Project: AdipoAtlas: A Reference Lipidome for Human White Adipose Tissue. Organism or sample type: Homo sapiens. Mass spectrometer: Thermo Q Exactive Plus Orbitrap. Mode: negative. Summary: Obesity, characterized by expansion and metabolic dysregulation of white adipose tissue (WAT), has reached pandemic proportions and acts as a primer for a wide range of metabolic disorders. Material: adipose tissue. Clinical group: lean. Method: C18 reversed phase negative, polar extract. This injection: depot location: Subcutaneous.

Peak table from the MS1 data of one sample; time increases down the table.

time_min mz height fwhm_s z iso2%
27.44 642.835 4.8e4 27 - -
27.45 656.885 5.3e5 158 - -
27.45 702.877 8.6e4 9 - -
27.45 719.858 4.6e4 9 - -
27.46 792.859 1.7e5 158 1 -
27.46 782.830 1.1e5 157 - -
27.46 776.813 5.4e4 53 - -
27.46 431.929 4.5e4 10 - -
27.47 514.893 9.8e5 75 1 4
27.47 468.896 2.6e5 161 - -
27.47 390.891 1.5e5 11 - -
27.47 672.858 1.2e5 25 - -
27.47 333.898 1.0e5 176 - -
27.47 740.846 8.8e4 8 - -
27.47 708.826 7.6e4 92 - -
27.47 662.841 6.6e4 6 - -
27.47 522.914 6.2e4 155 - -
27.47 922.817 5.8e4 10 - -
27.47 928.834 5.3e4 8 - -
27.47 438.874 5.3e4 71 - -
27.47 770.865 4.9e4 6 - -
27.47 567.904 3.9e4 54 - -
27.48 582.880 7.2e5 80 1 4
27.48 650.868 4.1e5 78 1 -
27.48 718.855 2.7e5 10 - -
27.48 536.884 2.5e5 122 1 -
27.48 604.871 2.3e5 11 1 -
27.48 400.909 1.6e5 165 - -
27.48 634.890 1.6e5 12 1 -
27.48 786.842 1.5e5 10 1 -
27.48 352.912 1.4e5 158 - -
27.48 332.922 1.3e5 204 - -
27.48 854.829 9.8e4 22 1 -
27.48 734.829 8.8e4 5 - -
27.48 354.909 6.3e4 158 - -
27.48 798.817 5.5e4 5 - -
27.48 395.908 4.5e4 68 - -
27.48 934.790 4.3e4 5 - -
27.48 730.830 4.2e4 6 - -
27.48 938.791 3.8e4 3 - -
27.48 990.804 3.7e4 6 - -
27.48 430.928 3.5e5 117 - -
27.48 498.915 2.7e5 30 1 17
27.48 436.877 1.5e5 114 - -
27.48 458.879 1.4e5 6 - -
27.48 594.854 8.1e4 6 - -
27.48 802.816 5.9e4 6 - -
27.48 792.799 5.1e4 5 - -
27.48 379.931 4.5e4 7 - -
27.49 130.983 2.9e5 6 1 15
27.49 566.903 2.1e5 160 - -
27.49 402.884 9.3e4 112 - -
27.49 264.934 7.7e4 20 - -
27.49 128.959 7.4e4 5 - -
27.49 284.924 7.0e4 144 - -
27.49 420.899 6.3e4 161 - -
27.49 860.787 4.6e4 3 - -
27.49 356.887 3.7e4 19 - -
27.49 328.903 3.6e4 15 - -
27.50 159.979 4.4e5 7 1 -
27.50 114.988 3.3e5 7 1 18
27.50 254.917 2.5e5 11 - -
27.50 227.967 2.4e5 6 1 -
27.50 186.929 2.3e5 6 - -
27.50 322.904 2.2e5 9 - -
27.50 368.889 1.9e5 125 - -
27.50 530.867 1.5e5 5 - -
27.50 598.854 1.3e5 5 - -
27.50 526.866 1.2e5 10 - -
27.50 666.842 9.6e4 5 - -
27.50 164.947 9.2e4 8 - -
27.50 588.837 8.6e4 4 - -
27.50 363.773 6.5e4 5 - -
27.50 335.896 5.6e4 54 - -
27.50 724.812 5.3e4 4 - -
27.50 132.870 5.2e4 6 - -
27.50 432.925 5.1e4 10 - -
27.50 361.776 4.7e4 4 - -
27.50 764.848 4.6e4 6 - -
27.50 312.875 3.7e4 37 - -
27.50 544.908 3.6e4 2 - -
27.51 136.862 4.1e5 14 - -
27.51 492.898 3.0e5 4 1 14
27.51 560.886 2.1e5 4 1 15
27.51 712.838 1.8e5 5 1 -
27.51 452.862 1.5e5 4 - -
27.51 628.873 1.4e5 4 - -
27.51 394.892 1.3e5 5 - -
27.51 520.849 1.3e5 4 - -
27.51 462.879 1.2e5 5 - -
27.51 780.825 1.2e5 4 - -
27.51 300.902 1.1e5 101 - -
27.51 148.949 9.4e4 6 - -
27.51 216.937 8.7e4 161 - -
27.51 408.933 7.9e4 3 - -
27.51 696.861 7.8e4 5 - -
27.51 656.824 6.6e4 4 - -
27.51 854.769 5.7e4 2 - -
27.51 728.812 5.4e4 3 - -
27.51 786.783 5.3e4 3 - -
27.51 476.921 5.3e4 3 - -
27.51 288.900 5.2e4 16 - -
27.51 132.865 4.8e4 6 - -
27.51 300.909 4.7e4 3 - -
27.51 382.911 4.3e4 8 - -
27.51 368.897 4.2e4 3 - -
27.51 758.830 4.1e4 4 - -
27.51 218.934 3.9e4 52 - -
27.51 327.921 3.8e4 7 - -
27.51 243.956 3.7e4 6 - -
27.52 576.863 6.2e5 4 1 -
27.52 424.911 3.9e5 4 1 15
27.52 644.851 3.5e5 4 1 -
27.52 592.837 1.2e5 3 - -
27.52 650.807 1.2e5 3 - -
27.52 718.795 8.8e4 3 - -
27.52 174.951 8.4e4 10 - -
27.52 660.825 7.5e4 3 - -
27.52 842.795 7.0e4 2 - -
27.52 175.968 5.6e4 5 - -
27.52 259.933 4.7e4 6 - -
27.52 498.855 4.3e4 3 - -
27.52 326.905 4.3e4 6 - -
27.52 164.928 4.1e4 6 - -
27.52 566.843 3.9e4 3 - -
27.53 356.924 3.9e5 5 1 18
27.53 272.959 3.5e5 5 1 29
27.53 316.887 2.3e5 5 - -
27.53 582.820 2.2e5 3 - -
27.53 384.875 1.8e5 4 - -
27.53 622.856 1.7e5 3 1 -
27.53 690.843 8.5e4 3 - -
27.53 498.847 8.2e4 4 - -
27.53 780.765 7.1e4 4 - -
27.53 246.936 6.9e4 5 - -
27.53 166.924 6.9e4 25 - -
27.53 566.834 6.3e4 4 - -
27.53 430.867 6.2e4 4 - -
27.53 560.826 5.3e4 6 - -
27.53 978.709 4.9e4 2 - -
27.53 512.869 4.7e4 4 - -
27.53 144.904 4.6e4 6 - -
27.53 292.929 4.5e4 6 - -
27.53 910.723 4.1e4 4 - -
27.53 334.893 3.8e4 10 - -
27.53 820.802 3.7e4 2 - -
27.54 638.834 5.9e5 5 1 -
27.54 178.949 4.4e5 4 - -
27.54 138.860 3.8e5 6 - -
27.54 706.821 2.4e5 3 1 -
27.54 238.756 2.0e5 4 - -
27.54 514.832 1.8e5 4 - -
27.54 524.850 1.2e5 4 - -
27.54 774.808 1.2e5 4 - -
27.54 712.778 1.1e5 4 - -
27.54 167.836 9.3e4 3 - -
27.54 430.860 8.7e4 4 - -
27.54 221.800 8.1e4 4 - -
27.54 170.833 6.5e4 4 - -
27.54 722.795 6.3e4 4 - -
27.54 752.814 5.7e4 3 - -
27.54 223.798 5.2e4 6 - -
27.54 463.855 4.1e4 5 - -
27.55 189.008 4.4e5 6 - -
27.55 332.660 4.0e5 6 - -
27.55 330.662 3.7e5 6 - -
27.55 248.900 3.4e5 11 - -
27.55 554.869 2.5e5 4 1 14
27.55 334.657 2.3e5 5 - -
27.55 644.790 2.0e5 5 - -
27.55 328.664 1.4e5 6 - -
27.55 456.862 1.3e5 5 - -
27.55 336.655 1.1e5 4 - -
27.55 836.779 1.1e5 3 - -
27.55 278.907 1.0e5 4 - -
27.55 164.841 9.8e4 3 - -
27.55 654.808 9.6e4 4 - -
27.55 444.881 8.9e4 6 - -
27.55 842.735 8.4e4 3 - -
27.55 574.839 8.0e4 5 - -
27.55 650.747 5.3e4 3 - -
27.55 492.838 5.1e4 6 - -
27.55 174.949 4.5e4 11 - -
27.55 402.916 4.5e4 5 - -
27.55 362.880 4.3e4 4 - -
27.55 634.822 4.1e4 9 - -
27.55 100.904 9.0e5 19 - -
27.55 206.972 4.6e5 6 - -
27.55 206.834 4.5e5 2 - -
27.55 142.896 4.0e5 4 - -
27.55 486.881 3.1e5 6 1 13
27.55 576.803 2.8e5 7 - -
27.55 768.791 2.2e5 5 1 -
27.55 446.845 2.1e5 6 - -
27.55 294.885 2.1e5 9 - -
27.55 289.937 1.9e5 7 1 -
27.55 706.761 1.7e5 8 - -
27.55 144.893 1.4e5 48 - -
27.55 586.820 1.3e5 5 - -
27.55 774.748 1.2e5 4 - -
27.55 548.852 1.2e5 7 - -
27.55 548.816 9.5e4 13 - -
27.55 305.926 9.4e4 4 - -
27.55 684.826 9.1e4 6 - -
27.55 280.905 6.9e4 3 - -
27.55 296.882 6.6e4 7 - -
27.55 904.706 6.3e4 6 - -
27.55 972.693 5.8e4 4 - -
27.55 716.778 5.5e4 6 - -
27.55 492.830 5.3e4 7 - -
27.55 560.816 5.1e4 4 - -
27.55 362.872 5.1e4 9 - -
27.55 304.904 4.7e4 3 - -
27.55 218.982 4.6e4 15 - -
27.55 424.850 4.4e4 10 - -
27.55 966.736 4.4e4 4 - -
27.55 384.814 4.3e4 10 - -
27.56 178.949 5.2e5 2 - -
27.56 700.804 4.5e5 7 1 -
27.56 418.894 3.6e5 7 1 15
27.56 378.857 3.0e5 10 - -
27.56 616.839 1.5e5 6 - -
27.56 174.951 1.4e5 8 - -
27.56 306.910 1.3e5 10 - -
27.56 898.749 9.9e4 5 - -
27.56 189.838 9.5e4 15 - -
27.56 204.795 5.3e4 7 - -
27.56 582.759 5.1e4 9 - -
27.56 763.778 4.9e4 7 - -
27.56 554.808 4.8e4 7 - -
27.56 808.731 4.7e4 8 - -
27.56 666.810 4.6e4 6 - -
27.56 504.855 4.4e4 8 - -
27.56 712.717 4.3e4 3 - -
27.56 389.891 4.3e4 6 - -
27.56 294.892 4.0e4 10 - -
27.56 140.898 3.8e4 11 - -
27.56 592.777 3.6e4 7 - -
27.57 305.917 4.4e5 9 - -
27.57 508.815 3.3e5 8 - -
27.57 836.718 1.1e5 7 - -
27.57 633.820 9.8e4 7 - -
27.57 518.833 9.3e4 8 - -
27.57 636.810 7.1e4 9 - -
27.57 182.946 6.5e4 10 - -
27.57 388.875 5.6e4 10 - -
27.57 1034.662 4.4e4 8 - -
27.57 348.940 4.2e4 9 - -
27.57 390.874 3.9e4 11 - -
27.57 319.889 3.7e4 8 - -
27.58 218.861 3.3e5 3 - -
27.58 202.798 2.4e5 15 - -
27.58 321.904 1.4e5 10 - -
27.58 246.788 7.7e4 12 - -
27.58 568.822 7.0e4 8 - -
27.58 746.797 5.4e4 8 - -
27.58 520.831 4.5e4 8 - -
27.59 242.793 5.1e5 18 - -
27.59 240.795 4.9e5 11 - -
27.59 144.895 1.8e5 57 - -
27.59 830.762 1.8e5 7 - -
27.59 174.960 1.4e5 9 - -
27.59 322.886 9.9e4 9 - -
27.59 376.894 7.8e4 11 - -
27.59 146.892 7.8e4 56 - -
27.59 452.844 5.0e4 8 - -
27.59 704.797 4.1e4 7 - -
27.60 206.972 6.6e5 3 - -
27.60 130.881 6.0e5 3 - -
27.60 102.902 5.4e5 8 - -
27.60 762.774 2.7e5 8 - -
27.60 296.701 2.4e5 15 - -
27.60 340.691 2.3e5 11 - -
27.60 638.773 2.3e5 8 - -
27.60 298.699 2.2e5 17 - -
27.60 342.689 1.9e5 21 - -
27.60 174.952 1.9e5 7 - -
27.60 294.703 1.4e5 15 - -
27.60 506.852 1.1e5 9 - -
27.60 344.686 1.0e5 11 - -
27.60 338.693 1.0e5 14 - -
27.60 678.774 9.6e4 8 - -
27.60 960.720 7.2e4 6 - -
27.60 396.862 6.9e4 7 - -
27.60 966.676 6.8e4 8 - -
27.60 731.789 5.0e4 6 - -
27.60 601.801 4.5e4 8 - -
27.60 802.714 4.4e4 8 - -
27.60 324.882 4.3e4 8 - -
27.60 680.772 4.2e4 9 - -
27.60 175.031 4.1e4 13 - -
27.60 1090.676 3.8e4 7 - -
27.61 632.817 8.2e5 8 - -
27.61 564.829 7.1e5 8 1 -
27.61 178.949 5.9e5 3 1 -
27.61 142.896 4.6e5 24 - -
27.61 244.790 3.2e5 15 - -
27.61 187.839 1.1e5 13 - -
27.61 161.884 6.8e4 49 - -
27.61 663.802 6.7e4 4 - -
27.61 514.772 6.0e4 10 - -
27.61 674.754 5.9e4 8 - -
27.61 1022.689 5.8e4 7 - -
27.61 241.858 5.2e4 11 - -
27.61 147.964 4.0e4 11 - -
27.61 446.784 3.9e4 8 - -
27.61 302.694 3.7e4 11 - -
27.61 440.828 2.8e5 9 - -
27.61 480.828 1.9e5 12 - -
27.61 438.864 1.5e5 8 - -
27.61 768.731 1.2e5 8 - -
27.61 300.696 1.1e5 12 - -
27.61 368.851 7.4e4 10 - -
27.61 323.884 6.8e4 8 - -
27.61 656.783 6.8e4 8 - -
27.61 123.902 5.8e4 22 - -
27.61 550.814 5.5e4 10 - -
27.61 697.796 5.3e4 5 - -
27.61 598.823 5.0e4 6 - -
27.61 192.928 4.9e4 15 - -
27.61 1096.632 4.5e4 8 - -
27.61 243.856 4.5e4 10 - -
27.61 644.730 3.9e4 9 - -
27.62 310.870 4.5e5 10 - -
27.62 694.787 2.1e5 7 1 -
27.62 892.733 1.3e5 7 - -
27.62 612.784 1.1e5 9 - -
27.62 424.843 5.2e4 8 - -
27.62 576.742 3.9e4 8 - -
27.63 308.907 3.4e5 9 - -
27.63 610.786 2.6e5 9 - -
27.63 570.786 2.2e5 8 - -
27.63 199.866 1.3e5 14 - -
27.63 254.819 1.2e5 17 - -
27.63 830.701 7.0e4 7 - -
27.63 648.791 6.4e4 7 - -
27.63 548.755 5.6e4 11 - -
27.63 742.742 5.0e4 8 - -
27.63 616.742 4.8e4 10 - -
27.63 304.905 4.8e4 9 - -
27.63 629.808 4.7e4 4 - -
27.63 594.812 4.5e4 10 - -
27.63 177.952 4.1e4 11 - -
27.63 786.741 4.1e4 5 - -
27.64 542.799 3.3e5 8 1 44
27.64 226.918 2.7e5 35 - -
27.64 672.756 1.3e5 7 - -
27.64 249.978 1.2e5 21 - -
27.64 320.886 1.2e5 6 - -
27.64 740.744 1.2e5 7 - -
27.64 824.745 1.2e5 7 - -
27.64 221.024 9.9e4 16 - -
27.64 482.826 9.3e4 13 - -
27.64 700.744 9.2e4 7 - -
27.64 526.826 8.6e4 8 - -
27.64 118.966 7.8e4 13 - -
27.64 898.689 7.7e4 7 - -
27.64 450.844 4.4e4 5 - -
27.64 314.900 4.2e4 13 - -
27.64 442.861 4.0e4 8 - -
27.65 216.863 7.0e5 5 - -
27.65 412.841 5.6e5 10 1 41
27.65 178.949 5.5e5 8 - -
27.65 458.838 1.9e5 9 - -
27.65 174.960 1.7e5 7 - -
27.65 130.966 1.1e5 10 - -
27.65 222.899 7.0e4 12 - -
27.65 746.700 4.0e4 4 - -
27.65 400.863 3.9e4 10 - -
27.65 660.779 3.8e4 6 - -
27.66 152.925 8.0e5 7 - -
27.66 166.839 4.9e5 20 - -
27.66 180.912 2.2e5 33 - -
27.66 212.827 9.1e4 17 - -
27.66 462.834 7.6e4 8 - -
27.66 528.822 6.4e4 8 - -
27.66 486.785 5.4e4 21 - -
27.66 284.890 4.0e4 9 - -
27.66 658.779 4.0e4 8 - -
27.67 250.824 2.9e5 20 - -
27.67 330.877 2.8e5 10 1 70
27.67 176.952 1.7e5 13 - -
27.67 240.891 1.3e5 20 - -
27.67 312.903 7.3e4 12 - -
27.67 717.754 5.4e4 6 - -
27.67 264.849 4.3e4 15 - -
27.67 611.789 3.9e4 8 - -
27.68 328.880 5.2e5 11 - -
27.68 252.822 2.8e5 21 - -
27.68 166.840 2.5e5 19 - -
27.68 153.878 2.3e5 14 - -
27.68 155.876 2.1e5 15 - -
27.68 114.938 1.5e5 11 - -
27.68 587.796 1.0e5 9 1 52
27.68 460.835 9.7e4 9 - -
27.68 306.881 4.1e4 14 - -
27.68 695.723 3.9e4 10 - -
27.68 566.765 3.7e4 8 - -
27.68 206.972 8.0e5 80 - -
27.68 110.943 3.5e5 12 - -
